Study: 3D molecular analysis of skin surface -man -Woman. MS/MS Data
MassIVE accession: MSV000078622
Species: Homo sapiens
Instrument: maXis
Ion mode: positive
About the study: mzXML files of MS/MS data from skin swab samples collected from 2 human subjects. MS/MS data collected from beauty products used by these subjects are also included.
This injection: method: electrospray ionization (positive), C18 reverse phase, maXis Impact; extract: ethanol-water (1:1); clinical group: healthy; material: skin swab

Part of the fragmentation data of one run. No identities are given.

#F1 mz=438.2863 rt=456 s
149.099 21
178.815 25
221.188 26
272.029 22
302.286 21
355.186 22
403.361 24
431.320 22
435.280 37
438.283 100

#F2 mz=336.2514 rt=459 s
107.046 25
150.101 24
151.089 22
152.111 24
194.081 23
195.088 28
224.129 23
303.048 20
321.315 19
336.251 100

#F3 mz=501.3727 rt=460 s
226.956 26
273.789 26
321.201 28
322.805 28
393.328 26
435.173 27
499.238 34
499.360 37
499.405 26
501.367 100

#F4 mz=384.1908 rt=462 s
254.106 2
261.205 4
272.067 13
273.077 5
297.842 3
362.213 3
368.384 3
373.039 3
373.789 3
384.194 100

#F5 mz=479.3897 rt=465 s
125.129 30
133.085 100
153.975 32
239.153 32
283.178 80
284.179 35
285.275 55
474.448 32
477.305 30
479.394 82

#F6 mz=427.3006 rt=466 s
145.080 15
245.017 14
259.285 14
342.017 14
351.292 15
367.295 13
425.212 25
425.290 25
425.399 14
427.305 100

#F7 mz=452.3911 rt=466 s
139.074 13
178.116 14
233.835 18
239.148 18
248.045 13
323.048 12
415.301 15
435.370 100
436.373 18
452.397 19

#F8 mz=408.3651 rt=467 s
135.119 13
142.938 12
143.965 12
195.120 32
226.168 14
259.121 18
285.282 15
327.268 14
391.343 100
392.349 55

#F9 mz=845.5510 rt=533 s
137.116 4
240.106 4
392.057 4
777.571 100
778.569 37
779.575 8
799.553 4
807.999 4
842.582 9
845.560 6

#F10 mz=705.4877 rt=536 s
365.139 6
430.920 10
432.938 8
449.303 6
645.478 7
664.438 7
703.465 16
703.505 8
703.549 6
705.489 100

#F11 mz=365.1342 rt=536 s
111.929 15
123.954 14
138.907 15
158.966 22
204.207 17
226.953 28
294.940 16
319.953 15
330.947 14
365.135 100

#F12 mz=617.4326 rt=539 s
289.171 13
319.291 13
582.396 15
584.398 28
592.411 16
596.040 14
614.722 14
615.383 13
615.460 31
617.437 100

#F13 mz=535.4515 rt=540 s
133.088 45
167.111 41
177.113 46
185.883 43
221.128 47
420.811 55
532.176 58
532.360 50
532.842 45
533.375 100

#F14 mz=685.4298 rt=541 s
289.899 5
328.082 5
361.241 5
385.148 6
651.431 5
652.417 5
681.485 6
682.683 5
683.480 11
685.434 100

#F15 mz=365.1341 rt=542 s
100.851 6
159.967 6
190.193 5
226.953 19
227.217 4
297.245 7
362.319 3
363.187 7
363.232 6
365.137 100

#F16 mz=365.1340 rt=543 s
158.965 11
159.967 5
165.899 8
184.889 6
226.950 17
252.876 7
274.909 6
349.902 7
363.191 7
365.136 100

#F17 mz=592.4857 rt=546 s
184.883 22
227.196 23
297.097 22
329.250 26
548.028 28
560.364 24
568.014 25
590.339 24
590.707 28
592.484 100

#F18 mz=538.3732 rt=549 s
109.114 33
489.983 22
518.667 27
518.998 27
527.891 21
529.690 23
535.405 45
536.390 38
536.601 28
538.371 100

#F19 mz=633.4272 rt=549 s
158.961 33
226.953 66
362.922 48
430.910 30
498.901 100
598.404 35
630.460 39
631.394 35
631.550 29
633.430 98

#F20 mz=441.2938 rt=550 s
146.192 14
315.147 40
331.066 33
331.179 46
352.677 46
373.230 45
374.123 49
422.388 40
436.319 21
439.344 100

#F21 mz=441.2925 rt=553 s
208.220 16
226.956 17
277.175 16
333.087 17
387.171 17
425.384 16
438.259 19
439.247 16
439.356 15
441.298 100

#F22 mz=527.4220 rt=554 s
184.894 18
226.968 16
322.883 19
402.383 16
451.364 16
518.578 16
525.007 21
525.415 27
525.837 18
527.424 100

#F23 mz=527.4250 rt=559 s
276.079 3
438.747 3
450.688 3
508.424 4
524.360 6
524.419 4
524.615 4
524.880 3
525.402 8
527.427 100

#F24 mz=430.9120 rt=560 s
152.150 24
161.099 25
213.169 27
226.953 100
311.329 24
362.922 27
411.371 33
414.381 33
429.242 27
429.334 35

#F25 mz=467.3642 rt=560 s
265.974 10
375.835 12
381.323 10
408.467 10
427.880 9
429.382 17
430.378 8
447.411 9
465.367 10
467.369 100

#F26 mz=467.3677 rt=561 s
196.071 11
394.470 13
399.466 14
407.120 12
411.687 16
421.106 14
429.375 32
459.520 11
465.319 13
467.370 100

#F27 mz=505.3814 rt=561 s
122.111 45
204.860 36
231.025 35
235.179 43
439.339 35
459.345 36
472.339 49
502.345 100
502.859 72
503.396 63

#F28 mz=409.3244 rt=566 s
137.004 15
139.953 23
143.171 23
264.995 10
340.300 12
371.292 21
371.925 16
406.341 17
407.343 16
409.327 100

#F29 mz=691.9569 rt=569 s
344.240 22
563.087 18
591.026 17
675.665 20
688.449 22
688.954 18
689.432 32
689.468 28
689.507 24
691.955 100

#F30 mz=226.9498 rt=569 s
158.962 100
180.873 41
182.962 23
197.120 23
199.137 5
204.991 19
225.136 27
226.947 21

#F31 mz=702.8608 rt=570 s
226.950 100
362.928 31
430.913 40
566.895 38
634.880 29
669.434 34
699.514 44
699.573 69
699.949 29
700.464 31

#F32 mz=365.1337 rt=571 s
123.102 7
129.993 9
139.104 7
158.967 15
159.082 8
203.960 8
226.952 27
252.896 8
345.245 8
365.135 100

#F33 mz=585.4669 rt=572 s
197.847 4
198.144 4
226.948 4
258.119 3
411.361 8
412.363 6
554.848 4
583.381 4
583.470 7
585.467 100

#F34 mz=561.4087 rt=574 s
158.964 18
275.120 16
353.904 17
544.353 15
548.513 15
558.397 17
558.745 16
559.436 19
559.512 30
561.415 100

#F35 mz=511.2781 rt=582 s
142.943 100
257.295 39
270.977 29
271.318 30
469.342 34
508.117 31
508.579 68
509.579 39
509.652 30
511.284 39

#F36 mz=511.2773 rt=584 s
134.055 20
142.942 69
170.964 30
226.942 24
275.045 25
312.919 30
469.338 21
469.390 21
508.577 44
509.586 100

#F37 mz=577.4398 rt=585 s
78.899 29
164.918 49
226.953 41
326.383 30
553.344 30
574.398 42
574.471 51
574.909 33
575.423 37
577.437 100

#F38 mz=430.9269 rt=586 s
158.967 40
226.952 100
289.222 24
294.940 33
309.278 27
345.956 24
362.930 40
362.964 23
363.012 23
429.313 39

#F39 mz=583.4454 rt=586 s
282.274 79
311.930 70
446.885 98
552.890 70
580.704 100
580.875 73
580.962 91
581.033 70
581.391 68
581.725 71

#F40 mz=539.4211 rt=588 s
125.131 15
242.933 16
404.970 15
411.408 17
474.300 13
482.650 13
537.265 25
537.364 30
537.861 18
539.426 100

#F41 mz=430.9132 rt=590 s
90.983 13
125.892 13
158.964 21
163.155 15
226.951 100
294.936 49
362.925 67
363.934 24
384.384 14
390.000 13

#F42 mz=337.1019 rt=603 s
140.071 73
156.131 29
198.186 82
217.180 24
269.772 75
298.694 69
313.186 100
322.329 61
328.869 71
337.105 67

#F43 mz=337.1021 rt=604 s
223.098 32
262.325 16
282.277 27
286.018 20
312.011 5
331.230 29
333.807 13
335.124 29
337.102 100

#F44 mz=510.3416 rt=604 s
298.223 33
325.266 33
384.235 41
499.352 32
502.319 41
507.309 39
507.878 74
507.977 35
508.554 32
510.342 100
